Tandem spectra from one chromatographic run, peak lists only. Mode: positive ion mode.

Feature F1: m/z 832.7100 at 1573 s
msms = {504.3497: 0.58, 505.3502: 0.16, 520.4473: 0.05, 522.2582: 0.85, 523.3084: 0.20, 528.3164: 0.60, 529.2940: 0.18, 546.3565: 1.00, 547.3740: 0.34, 815.3970: 0.04}

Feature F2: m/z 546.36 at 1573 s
msms = {199.9030: 0.05, 236.1572: 0.83, 237.2072: 0.11, 330.2103: 0.06, 370.3381: 0.15, 438.1775: 0.06, 468.3181: 0.09, 476.4810: 0.05, 528.4243: 1.00, 529.4342: 0.29}

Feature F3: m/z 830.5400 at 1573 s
msms = {502.3233: 0.69, 503.3522: 0.18, 520.3252: 0.63, 521.4437: 0.14, 528.3604: 0.43, 529.4408: 0.10, 546.3778: 1.00, 547.3507: 0.27, 727.5767: 0.07, 771.5470: 0.03}

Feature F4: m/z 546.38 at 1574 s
msms = {182.9960: 0.06, 236.1097: 0.95, 237.1130: 0.08, 290.1128: 0.08, 291.0317: 0.03, 358.3377: 0.04, 370.3352: 0.11, 410.4794: 0.05, 528.3913: 1.00, 529.4817: 0.27}

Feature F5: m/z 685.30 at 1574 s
msms = {221.1262: 0.19, 265.1046: 0.37, 271.1737: 0.51, 309.1395: 0.21, 315.0688: 0.62, 353.1248: 0.22, 397.1439: 0.14, 503.2952: 1.00, 597.3868: 0.40, 641.3444: 0.37}

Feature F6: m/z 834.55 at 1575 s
msms = {504.3099: 0.71, 505.3314: 0.26, 522.3452: 0.94, 523.3661: 0.35, 528.3558: 0.66, 529.3589: 0.30, 546.3768: 1.00, 547.3848: 0.45, 573.5467: 0.17, 832.6190: 0.16}

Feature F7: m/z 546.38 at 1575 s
msms = {157.0659: 0.05, 218.2718: 0.06, 236.1698: 1.00, 237.1811: 0.08, 290.2437: 0.04, 318.0811: 0.08, 370.1912: 0.05, 410.2086: 0.07, 528.4328: 0.92, 529.3743: 0.30}

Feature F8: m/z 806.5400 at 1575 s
msms = {496.4387: 0.08, 502.3192: 0.61, 503.4545: 0.20, 504.4018: 0.56, 505.3607: 0.11, 520.3589: 0.84, 521.5198: 0.29, 522.3682: 1.00, 523.3654: 0.30, 546.4462: 0.13}

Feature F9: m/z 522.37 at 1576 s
msms = {203.1253: 0.03, 210.9959: 0.04, 236.1144: 1.00, 237.0666: 0.19, 290.2353: 0.12, 344.1694: 0.04, 372.4186: 0.04, 503.4992: 0.35, 504.3641: 0.67, 505.4366: 0.15}

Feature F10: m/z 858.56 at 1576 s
msms = {425.2382: 0.03, 528.3793: 0.89, 529.3539: 0.31, 530.3230: 0.07, 546.3047: 1.00, 547.3219: 0.36, 548.3560: 0.09, 680.3913: 0.03, 856.5264: 0.07}

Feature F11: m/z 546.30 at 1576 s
msms = {185.0777: 0.03, 200.1446: 0.04, 236.1680: 0.93, 237.1426: 0.13, 290.2466: 0.08, 330.2429: 0.05, 370.2697: 0.04, 476.3665: 0.03, 528.2822: 1.00, 529.3901: 0.39}

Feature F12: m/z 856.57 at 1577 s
msms = {425.2274: 0.03, 528.3333: 0.82, 529.4286: 0.25, 546.3503: 1.00, 547.3139: 0.25, 680.3767: 0.03}

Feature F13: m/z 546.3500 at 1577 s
msms = {236.1309: 0.98, 237.0854: 0.05, 290.2703: 0.07, 330.1902: 0.04, 370.3719: 0.03, 410.2375: 0.09, 438.1692: 0.04, 490.3842: 0.03, 528.3708: 1.00, 529.3037: 0.26}

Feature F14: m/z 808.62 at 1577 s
msms = {498.3662: 0.08, 502.3294: 0.11, 503.4178: 0.11, 504.3801: 0.62, 505.4324: 0.23, 520.3376: 0.12, 521.5078: 0.19, 522.4015: 1.00, 523.4086: 0.46, 546.3046: 0.12}

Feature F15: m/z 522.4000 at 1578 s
msms = {143.9192: 0.04, 162.1649: 0.04, 218.1699: 0.04, 236.0637: 1.00, 237.0842: 0.15, 290.1213: 0.07, 291.2195: 0.04, 503.3694: 0.16, 504.4102: 0.67, 505.4406: 0.23}

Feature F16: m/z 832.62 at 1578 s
msms = {504.3745: 0.61, 505.3932: 0.15, 521.5156: 0.15, 522.3864: 0.74, 523.4755: 0.25, 528.3387: 0.60, 529.4406: 0.22, 546.3837: 1.00, 547.4332: 0.42, 815.3209: 0.20}

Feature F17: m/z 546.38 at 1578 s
msms = {182.9197: 0.08, 236.1391: 1.00, 237.1995: 0.18, 290.3244: 0.06, 382.3154: 0.05, 436.3398: 0.06, 438.2667: 0.12, 477.2422: 0.04, 528.4612: 0.63, 529.4838: 0.14}

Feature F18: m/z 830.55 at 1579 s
msms = {502.3604: 0.62, 503.4048: 0.16, 520.2859: 0.60, 521.4266: 0.17, 528.3566: 0.46, 529.4034: 0.12, 546.3062: 1.00, 547.4274: 0.30, 694.5233: 0.03, 727.3884: 0.04}

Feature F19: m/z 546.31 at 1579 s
msms = {218.1279: 0.06, 236.0835: 0.96, 237.0371: 0.10, 290.2069: 0.12, 370.2454: 0.12, 399.2247: 0.04, 436.2104: 0.06, 477.4101: 0.05, 528.4544: 1.00, 529.3184: 0.34}

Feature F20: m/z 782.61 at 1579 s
msms = {478.3624: 0.56, 479.3444: 0.12, 495.5251: 0.11, 496.3873: 0.78, 497.4665: 0.21, 504.3532: 0.46, 505.3594: 0.18, 522.3499: 1.00, 523.3461: 0.36, 546.3900: 0.19}

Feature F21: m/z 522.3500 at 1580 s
msms = {144.1705: 0.08, 162.0986: 0.06, 200.0538: 0.03, 236.1748: 1.00, 237.1689: 0.10, 290.2109: 0.08, 382.2151: 0.04, 503.4059: 0.03, 504.4345: 0.68, 505.3305: 0.30}

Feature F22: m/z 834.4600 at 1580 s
msms = {313.2167: 0.27, 504.3738: 0.70, 522.3351: 0.90, 523.3792: 0.33, 528.3504: 0.67, 539.2159: 0.33, 546.3741: 1.00, 547.3481: 0.39, 573.4748: 0.30, 815.2874: 0.28}

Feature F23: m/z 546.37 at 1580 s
msms = {183.1064: 0.04, 200.1096: 0.04, 217.9773: 0.07, 236.1002: 1.00, 237.1414: 0.12, 370.3747: 0.03, 385.3026: 0.03, 436.3908: 0.05, 528.3260: 0.94, 529.3981: 0.42}

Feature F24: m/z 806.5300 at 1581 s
msms = {496.3828: 0.09, 502.3135: 0.52, 503.3317: 0.14, 504.3423: 0.39, 505.4042: 0.13, 520.2996: 0.69, 521.3152: 0.20, 522.3505: 1.00, 523.4518: 0.21, 546.3200: 0.14}

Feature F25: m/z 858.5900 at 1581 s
msms = {425.2143: 0.03, 528.3630: 0.84, 529.3274: 0.41, 530.3268: 0.11, 546.3395: 1.00, 547.3503: 0.54, 548.4658: 0.14, 549.3995: 0.03, 680.4866: 0.03, 856.6428: 0.05}

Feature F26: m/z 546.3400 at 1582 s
msms = {200.0514: 0.04, 218.1944: 0.04, 236.1327: 0.76, 237.1642: 0.12, 290.2159: 0.05, 344.2867: 0.03, 370.2872: 0.06, 476.3899: 0.04, 528.3687: 1.00, 529.3506: 0.35}

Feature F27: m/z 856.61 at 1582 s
msms = {425.3485: 0.03, 528.3690: 0.78, 529.4337: 0.22, 546.3488: 1.00, 547.4081: 0.27, 680.4911: 0.03}

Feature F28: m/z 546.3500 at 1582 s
msms = {160.0369: 0.07, 199.9863: 0.05, 234.1591: 0.04, 236.0639: 0.85, 237.1257: 0.06, 290.1301: 0.04, 370.2975: 0.04, 476.5163: 0.05, 528.3315: 1.00, 529.4210: 0.30}

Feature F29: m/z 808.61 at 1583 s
msms = {498.4797: 0.10, 502.3351: 0.10, 503.3647: 0.19, 504.3452: 0.45, 505.3360: 0.30, 520.2971: 0.18, 521.3514: 0.25, 522.3952: 1.00, 523.3859: 0.47, 546.3724: 0.14}

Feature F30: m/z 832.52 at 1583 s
msms = {502.3850: 0.41, 504.3632: 0.35, 520.3609: 0.40, 522.4252: 0.42, 528.3519: 0.55, 539.2405: 0.19, 546.3557: 1.00, 547.4424: 0.33, 589.3895: 0.25, 815.4456: 0.34}

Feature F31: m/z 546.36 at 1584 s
msms = {162.1004: 0.08, 236.0733: 0.80, 237.0863: 0.07, 370.2612: 0.13, 385.1788: 0.07, 410.3384: 0.05, 468.1697: 0.05, 476.4266: 0.06, 528.3271: 1.00, 529.3144: 0.26}

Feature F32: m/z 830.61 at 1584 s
msms = {502.3341: 0.70, 503.3685: 0.17, 520.3348: 0.60, 521.3405: 0.16, 528.3572: 0.51, 529.4332: 0.14, 546.2876: 1.00, 547.4413: 0.28, 654.3747: 0.03, 694.3937: 0.03}

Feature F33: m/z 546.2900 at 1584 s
msms = {236.1481: 0.92, 290.1379: 0.07, 370.1716: 0.04, 410.2996: 0.04, 425.3652: 0.07, 438.2632: 0.04, 469.2819: 0.05, 476.4763: 0.03, 528.3677: 1.00, 529.4086: 0.27}

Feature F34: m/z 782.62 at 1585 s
msms = {478.3553: 0.50, 479.3450: 0.12, 494.3063: 0.09, 496.3789: 0.77, 497.3265: 0.19, 504.2917: 0.44, 505.3999: 0.17, 522.3093: 1.00, 523.3669: 0.33, 546.3674: 0.15}

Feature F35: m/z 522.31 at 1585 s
msms = {200.2005: 0.04, 236.1652: 1.00, 237.2606: 0.14, 290.2274: 0.07, 304.0607: 0.03, 344.2156: 0.07, 385.3681: 0.03, 503.3574: 0.04, 504.4577: 0.60, 505.3999: 0.17}

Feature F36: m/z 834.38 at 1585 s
msms = {313.2451: 0.51, 504.3696: 0.55, 522.3118: 0.62, 528.3787: 0.49, 539.2629: 0.69, 546.4114: 0.71, 589.4313: 0.64, 815.3286: 1.00, 816.3329: 0.46, 817.3816: 0.39}

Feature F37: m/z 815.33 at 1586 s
msms = {259.2323: 0.17, 313.2844: 0.29, 333.2620: 0.07, 539.2991: 0.22, 559.2226: 0.12, 571.4329: 0.10, 577.1523: 0.11, 589.3942: 1.00, 590.3932: 0.28, 797.4647: 0.26}

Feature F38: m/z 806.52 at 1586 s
msms = {478.4201: 0.15, 496.4510: 0.17, 502.3607: 0.56, 503.4080: 0.16, 504.3858: 0.44, 520.3135: 0.78, 521.3084: 0.22, 522.3636: 1.00, 523.3823: 0.24, 546.3336: 0.25}

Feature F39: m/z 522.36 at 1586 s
msms = {144.1631: 0.02, 217.7646: 0.04, 236.0063: 1.00, 237.1309: 0.15, 290.1721: 0.05, 384.3464: 0.04, 401.3277: 0.04, 503.3815: 0.20, 504.4350: 0.51, 505.3554: 0.28}

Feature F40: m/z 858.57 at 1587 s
msms = {528.3611: 0.83, 529.3477: 0.30, 530.3589: 0.06, 546.3794: 1.00, 547.3625: 0.37, 548.4001: 0.08, 583.2770: 0.03, 680.4517: 0.03, 856.5897: 0.08}

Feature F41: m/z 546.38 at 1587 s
msms = {162.0038: 0.05, 218.1747: 0.04, 236.0772: 1.00, 237.1891: 0.13, 290.2533: 0.07, 370.2665: 0.08, 410.3208: 0.06, 425.3742: 0.04, 528.3185: 0.98, 529.4237: 0.37}

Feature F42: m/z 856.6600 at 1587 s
msms = {425.2505: 0.02, 528.3521: 0.81, 529.3570: 0.22, 546.3768: 1.00, 547.3602: 0.31, 680.5013: 0.02, 720.4661: 0.02}

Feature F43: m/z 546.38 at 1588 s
msms = {236.0441: 0.99, 237.0583: 0.10, 290.2604: 0.07, 370.2593: 0.07, 425.4618: 0.05, 436.4981: 0.06, 450.2842: 0.07, 476.3551: 0.05, 528.3415: 1.00, 529.4986: 0.22}

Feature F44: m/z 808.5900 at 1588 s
msms = {502.3311: 0.18, 503.3643: 0.22, 504.3800: 0.57, 505.3979: 0.25, 520.4155: 0.21, 521.4089: 0.30, 522.3688: 1.00, 523.3706: 0.58, 546.4104: 0.21, 547.3735: 0.17}

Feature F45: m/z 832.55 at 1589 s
msms = {313.2491: 0.43, 502.3257: 0.34, 520.3568: 0.40, 522.3783: 0.36, 528.3483: 0.60, 539.3612: 0.65, 546.3759: 1.00, 547.3570: 0.44, 589.3610: 0.75, 815.2856: 0.96}

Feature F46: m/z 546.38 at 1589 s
msms = {185.0286: 0.07, 236.1512: 1.00, 237.2420: 0.17, 290.0724: 0.08, 422.4158: 0.07, 438.1790: 0.14, 464.1760: 0.08, 476.5328: 0.10, 528.3511: 0.97, 529.3102: 0.52}

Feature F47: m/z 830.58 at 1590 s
msms = {502.3260: 0.67, 503.4271: 0.20, 520.3705: 0.70, 521.3579: 0.17, 528.4349: 0.51, 529.4153: 0.18, 546.3170: 1.00, 547.4213: 0.30, 654.3753: 0.03, 694.5330: 0.02}

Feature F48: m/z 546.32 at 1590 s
msms = {160.1035: 0.04, 218.1795: 0.11, 222.9546: 0.04, 236.1437: 0.86, 236.9606: 0.04, 290.1973: 0.09, 329.9354: 0.06, 410.5043: 0.08, 528.3775: 1.00, 529.3745: 0.16}

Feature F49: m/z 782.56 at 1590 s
msms = {477.3516: 0.16, 478.3487: 0.45, 494.3265: 0.16, 495.3127: 0.15, 496.3469: 0.73, 497.3044: 0.18, 504.3796: 0.39, 505.4155: 0.21, 522.3240: 1.00, 523.3669: 0.51}

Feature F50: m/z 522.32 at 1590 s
msms = {144.0373: 0.06, 177.0574: 0.03, 199.9636: 0.06, 236.1561: 1.00, 237.1369: 0.19, 289.9755: 0.06, 401.3410: 0.05, 503.2607: 0.19, 504.3443: 0.77, 505.3428: 0.30}

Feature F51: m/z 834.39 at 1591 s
msms = {313.2674: 0.50, 504.3994: 0.27, 522.3898: 0.36, 539.2651: 0.57, 546.3350: 0.35, 589.3762: 0.55, 590.3934: 0.31, 815.3245: 1.00, 816.3781: 0.51, 817.3275: 0.32}

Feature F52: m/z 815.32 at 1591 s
msms = {241.1653: 0.11, 259.2003: 0.18, 313.2939: 0.31, 539.2102: 0.19, 559.2172: 0.09, 571.3628: 0.12, 577.2246: 0.08, 589.4050: 1.00, 590.5162: 0.24, 797.4185: 0.21}

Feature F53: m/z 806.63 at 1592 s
msms = {496.3506: 0.23, 502.3184: 0.60, 503.4202: 0.21, 504.3459: 0.48, 520.3447: 0.82, 521.3845: 0.32, 522.3828: 1.00, 523.4794: 0.27, 546.3766: 0.39, 547.3717: 0.21}

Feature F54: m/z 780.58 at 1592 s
msms = {476.3233: 0.53, 477.2925: 0.13, 494.3143: 0.73, 495.3051: 0.17, 496.4084: 0.09, 504.3528: 0.46, 505.3928: 0.13, 522.4054: 1.00, 523.3890: 0.28, 546.3163: 0.10}

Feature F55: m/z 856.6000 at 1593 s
msms = {425.2852: 0.02, 528.3165: 0.77, 529.3358: 0.25, 546.3494: 1.00, 547.3586: 0.27, 600.3230: 0.02, 680.5002: 0.03}

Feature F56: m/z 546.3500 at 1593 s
msms = {199.2085: 0.04, 236.1341: 0.93, 237.0941: 0.05, 290.2653: 0.05, 370.3370: 0.08, 385.3709: 0.03, 450.3022: 0.07, 468.4847: 0.03, 528.3932: 1.00, 529.4579: 0.26}

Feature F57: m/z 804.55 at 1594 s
msms = {476.3273: 0.62, 477.3521: 0.13, 494.3050: 0.58, 495.3525: 0.17, 502.3293: 0.47, 520.3138: 0.81, 521.3723: 0.20, 528.3747: 0.56, 546.3105: 1.00, 547.3451: 0.33}

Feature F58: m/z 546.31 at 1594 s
msms = {218.0375: 0.08, 236.2076: 0.86, 237.2240: 0.08, 290.1344: 0.08, 368.3117: 0.06, 370.3002: 0.07, 410.3322: 0.11, 469.1930: 0.06, 528.3715: 1.00, 529.5165: 0.40}

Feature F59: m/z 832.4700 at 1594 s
msms = {313.3300: 0.43, 502.3486: 0.35, 520.3464: 0.38, 528.3151: 0.42, 539.2433: 0.53, 546.3661: 0.71, 547.4565: 0.24, 571.4068: 0.23, 589.4711: 0.68, 815.3076: 1.00}

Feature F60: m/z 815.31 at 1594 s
msms = {241.2046: 0.06, 259.2299: 0.15, 313.2646: 0.23, 539.3063: 0.19, 559.3052: 0.10, 571.4478: 0.09, 577.3311: 0.08, 589.5238: 1.00, 761.4305: 0.06, 797.3995: 0.21}

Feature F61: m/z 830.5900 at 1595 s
msms = {502.3500: 0.67, 503.4429: 0.15, 520.3107: 0.71, 521.3831: 0.19, 528.3883: 0.54, 529.3587: 0.16, 546.3646: 1.00, 547.3679: 0.29, 642.3421: 0.02, 654.5069: 0.03}

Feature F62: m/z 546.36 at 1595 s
msms = {162.0901: 0.07, 236.1750: 0.72, 237.1434: 0.05, 290.2641: 0.05, 330.1312: 0.05, 331.1478: 0.04, 385.1179: 0.05, 479.8847: 0.04, 528.3811: 1.00, 529.4078: 0.21}

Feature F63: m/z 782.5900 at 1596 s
msms = {476.4149: 0.21, 477.3366: 0.25, 478.3135: 0.46, 494.3439: 0.27, 495.3472: 0.42, 496.3998: 0.56, 504.3363: 0.40, 505.3459: 0.37, 522.3688: 1.00, 523.3659: 0.72}

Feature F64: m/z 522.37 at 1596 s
msms = {222.1579: 0.04, 233.9754: 0.04, 236.0828: 1.00, 237.1895: 0.22, 238.2868: 0.04, 344.3327: 0.07, 417.2575: 0.04, 424.4438: 0.07, 504.3488: 0.52, 505.3211: 0.56}

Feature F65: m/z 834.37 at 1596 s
msms = {313.2453: 0.39, 522.4605: 0.18, 539.2461: 0.52, 546.3979: 0.21, 571.4688: 0.18, 589.4158: 0.53, 590.4301: 0.23, 815.3604: 1.00, 816.3564: 0.41, 817.2972: 0.16}

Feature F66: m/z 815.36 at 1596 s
msms = {241.1771: 0.06, 259.1520: 0.15, 313.2375: 0.18, 333.2256: 0.08, 539.1887: 0.24, 559.2851: 0.15, 571.4701: 0.07, 589.3961: 1.00, 590.4625: 0.19, 797.3393: 0.23}

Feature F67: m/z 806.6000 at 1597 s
msms = {496.3331: 0.28, 502.3083: 0.61, 503.3127: 0.30, 504.3841: 0.43, 520.3804: 0.83, 521.3272: 0.41, 522.3539: 1.00, 528.3442: 0.28, 546.3854: 0.55, 547.3808: 0.50}

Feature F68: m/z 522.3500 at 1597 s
msms = {236.0657: 1.00, 237.1257: 0.22, 257.2459: 0.05, 290.1510: 0.04, 372.0439: 0.06, 384.1384: 0.04, 410.4831: 0.05, 503.3994: 0.35, 504.4394: 0.82, 505.3969: 0.25}

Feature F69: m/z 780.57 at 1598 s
msms = {476.3102: 0.51, 477.3234: 0.13, 494.3058: 0.71, 495.3118: 0.21, 504.3456: 0.49, 505.3129: 0.12, 520.4056: 0.10, 522.3337: 1.00, 523.4033: 0.30, 546.3268: 0.09}

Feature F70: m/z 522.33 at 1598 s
msms = {144.0461: 0.04, 203.1375: 0.04, 218.1296: 0.04, 236.0905: 0.89, 237.1106: 0.06, 290.0326: 0.13, 372.2157: 0.04, 401.3849: 0.05, 504.3366: 1.00, 505.3953: 0.21}

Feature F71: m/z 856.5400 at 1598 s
msms = {425.3578: 0.02, 528.3557: 0.83, 529.3805: 0.18, 546.3230: 1.00, 547.4272: 0.29, 680.3727: 0.03, 720.4754: 0.02}

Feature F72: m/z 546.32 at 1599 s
msms = {169.0723: 0.04, 218.1830: 0.03, 236.1693: 0.67, 237.2024: 0.05, 290.3021: 0.08, 330.2552: 0.05, 370.2223: 0.06, 385.3369: 0.03, 528.3649: 1.00, 529.4156: 0.25}

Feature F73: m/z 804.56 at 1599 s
msms = {476.3436: 0.58, 477.4489: 0.13, 494.3466: 0.64, 495.3792: 0.19, 502.3082: 0.32, 520.3375: 0.64, 521.4501: 0.16, 528.3412: 0.51, 546.3503: 1.00, 547.4009: 0.29}

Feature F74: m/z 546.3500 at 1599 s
msms = {158.9055: 0.03, 234.2415: 0.03, 236.1207: 0.67, 237.2031: 0.02, 290.1851: 0.10, 425.1929: 0.03, 438.2946: 0.03, 464.2700: 0.04, 528.3626: 1.00, 529.3299: 0.33}

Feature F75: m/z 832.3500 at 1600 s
msms = {313.3274: 0.49, 502.3647: 0.24, 520.3743: 0.26, 522.4235: 0.18, 528.3444: 0.33, 539.3181: 0.64, 546.3601: 0.57, 571.4807: 0.30, 589.4528: 0.75, 815.4096: 1.00}

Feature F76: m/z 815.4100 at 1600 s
msms = {259.1875: 0.14, 313.3075: 0.20, 333.2554: 0.05, 539.2356: 0.15, 559.2610: 0.11, 571.4732: 0.08, 589.3760: 1.00, 743.3145: 0.05, 779.4489: 0.05, 797.4951: 0.24}

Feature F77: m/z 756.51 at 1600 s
msms = {428.3441: 0.30, 446.3384: 0.64, 452.3685: 0.40, 470.3535: 0.39, 478.3984: 0.31, 496.3554: 0.63, 498.4119: 0.34, 522.3464: 1.00, 528.4001: 0.43, 546.3191: 0.64}

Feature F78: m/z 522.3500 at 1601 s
msms = {144.0055: 0.04, 171.1352: 0.07, 178.2054: 0.03, 236.1570: 1.00, 237.1514: 0.06, 304.2338: 0.03, 342.4105: 0.08, 503.5664: 0.19, 504.4625: 0.35, 505.3447: 0.16}

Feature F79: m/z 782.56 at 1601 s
msms = {476.3316: 0.30, 477.3506: 0.41, 478.3710: 0.27, 494.3260: 0.35, 495.3387: 0.54, 496.3646: 0.42, 504.3555: 0.37, 505.3053: 0.41, 522.3726: 0.82, 523.3813: 1.00}

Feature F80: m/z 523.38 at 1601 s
msms = {144.0590: 0.06, 161.0603: 0.05, 236.1377: 1.00, 237.1659: 0.20, 290.2028: 0.10, 372.3024: 0.04, 436.4234: 0.04, 504.3389: 0.44, 505.3487: 0.60, 506.3705: 0.14}

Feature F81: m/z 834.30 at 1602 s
msms = {313.2653: 0.43, 539.2550: 0.58, 540.1998: 0.16, 546.3837: 0.16, 571.4326: 0.25, 589.4550: 0.61, 590.4950: 0.24, 815.2960: 1.00, 816.3719: 0.42, 817.3350: 0.17}

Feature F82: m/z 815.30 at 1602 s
msms = {241.1452: 0.06, 259.2311: 0.13, 313.1885: 0.19, 333.2829: 0.07, 539.3349: 0.19, 559.2577: 0.12, 571.4423: 0.10, 589.4305: 1.00, 590.4981: 0.08, 797.3803: 0.22}

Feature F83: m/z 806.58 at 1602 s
msms = {476.3895: 0.48, 477.3867: 0.48, 494.3449: 0.46, 495.3389: 0.44, 502.3787: 0.74, 520.3478: 0.98, 521.3344: 0.58, 522.4094: 0.96, 546.3321: 0.90, 547.3730: 1.00}

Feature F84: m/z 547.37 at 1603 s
msms = {200.0709: 0.06, 236.1270: 1.00, 237.1664: 0.20, 238.2279: 0.07, 370.2831: 0.06, 412.2336: 0.07, 438.2308: 0.07, 528.2792: 0.88, 529.3778: 0.61, 530.3265: 0.32}

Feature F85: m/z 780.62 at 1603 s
msms = {476.3179: 0.49, 477.3604: 0.09, 494.3358: 0.70, 495.3482: 0.17, 496.3279: 0.08, 504.4078: 0.45, 505.3466: 0.11, 520.3917: 0.09, 522.3243: 1.00, 523.3583: 0.25}

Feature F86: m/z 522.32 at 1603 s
msms = {144.1384: 0.05, 185.0742: 0.03, 203.1181: 0.05, 236.1455: 1.00, 237.1120: 0.11, 290.1673: 0.07, 410.3929: 0.03, 424.4726: 0.04, 504.3210: 0.87, 505.3000: 0.16}

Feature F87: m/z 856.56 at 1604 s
msms = {528.3071: 0.79, 529.3998: 0.23, 546.3380: 1.00, 547.4340: 0.30, 680.4868: 0.04}

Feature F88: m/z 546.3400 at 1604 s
msms = {162.0737: 0.04, 218.1962: 0.04, 236.1629: 0.87, 290.2039: 0.10, 370.2806: 0.06, 398.2226: 0.04, 410.3269: 0.04, 425.3413: 0.06, 528.3665: 1.00, 529.4308: 0.23}

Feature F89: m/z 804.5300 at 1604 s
msms = {476.3129: 0.58, 477.4036: 0.13, 494.3681: 0.58, 495.3691: 0.15, 502.3212: 0.21, 520.3699: 0.36, 528.3290: 0.43, 529.3450: 0.11, 546.3470: 1.00, 547.3898: 0.28}

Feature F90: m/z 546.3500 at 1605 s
msms = {157.0815: 0.06, 171.1214: 0.04, 186.0627: 0.05, 218.1241: 0.05, 236.1701: 0.94, 249.1214: 0.04, 290.1885: 0.14, 383.2489: 0.06, 528.5171: 1.00, 529.4545: 0.29}

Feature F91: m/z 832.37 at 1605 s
msms = {313.2134: 0.46, 502.3689: 0.20, 520.3581: 0.20, 528.3741: 0.29, 539.2259: 0.58, 546.3887: 0.42, 559.2131: 0.17, 571.3773: 0.27, 589.3990: 0.73, 815.3358: 1.00}

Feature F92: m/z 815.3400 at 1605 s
msms = {241.2583: 0.06, 259.1886: 0.18, 313.2869: 0.18, 539.2528: 0.29, 559.3011: 0.11, 571.6097: 0.10, 577.2029: 0.09, 589.4447: 1.00, 779.4349: 0.06, 797.4274: 0.22}

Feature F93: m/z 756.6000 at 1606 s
msms = {446.3650: 0.64, 470.3551: 0.44, 478.3631: 0.45, 494.3329: 0.55, 495.3492: 0.40, 496.3784: 0.89, 498.3885: 0.63, 522.3395: 1.00, 528.3867: 0.41, 546.2986: 0.58}

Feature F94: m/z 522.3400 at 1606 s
msms = {144.0838: 0.07, 144.9960: 0.06, 183.0915: 0.04, 228.9934: 0.04, 236.0656: 1.00, 237.0881: 0.20, 290.2092: 0.10, 423.6755: 0.03, 504.3163: 0.55, 505.3491: 0.19}

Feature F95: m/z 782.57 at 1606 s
msms = {476.3436: 0.31, 477.3071: 0.47, 478.3146: 0.22, 494.3176: 0.43, 495.3453: 0.58, 496.4048: 0.31, 504.3486: 0.29, 505.3346: 0.42, 522.4196: 0.79, 523.3492: 1.00}

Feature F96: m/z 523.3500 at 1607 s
msms = {217.8794: 0.04, 236.1032: 1.00, 237.2101: 0.24, 238.2381: 0.04, 290.2554: 0.21, 291.1295: 0.03, 345.3043: 0.03, 504.3474: 0.53, 505.3745: 0.51, 506.3863: 0.15}

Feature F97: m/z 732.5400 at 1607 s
msms = {446.3171: 0.12, 456.2882: 0.36, 457.4006: 0.09, 474.3372: 1.00, 475.3877: 0.26, 476.3011: 0.48, 477.2722: 0.12, 494.3677: 0.68, 495.3273: 0.17, 496.3433: 0.08}

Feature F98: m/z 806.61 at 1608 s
msms = {476.3376: 0.45, 477.3250: 0.52, 494.3212: 0.42, 495.3682: 0.49, 502.3739: 0.38, 520.3622: 0.55, 522.4136: 0.56, 529.3713: 0.46, 546.3740: 0.70, 547.3745: 1.00}

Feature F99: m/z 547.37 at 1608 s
msms = {225.2167: 0.11, 236.1430: 1.00, 237.1320: 0.11, 243.2040: 0.10, 290.2548: 0.11, 370.1011: 0.13, 490.3630: 0.10, 528.5128: 0.73, 529.4496: 0.93, 530.4479: 0.50}

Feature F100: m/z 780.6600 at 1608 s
msms = {476.3104: 0.49, 477.3864: 0.15, 494.3463: 0.65, 495.3535: 0.20, 496.4547: 0.06, 504.3438: 0.39, 505.4008: 0.07, 520.4791: 0.07, 522.3388: 1.00, 523.4151: 0.28}

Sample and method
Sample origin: Ostreococcus marinus
MS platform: LTQ XL
Preparation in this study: Total lipid extracts of phytoplankton cultures analysed by LC-MS on an LTQ XL in positive ion mode.
Sample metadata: extract: total lipid extract; method: LTQ XL, positive mode
Dataset: Eukaryotic marine phytoplankton cultures total lipid extracts positive mode
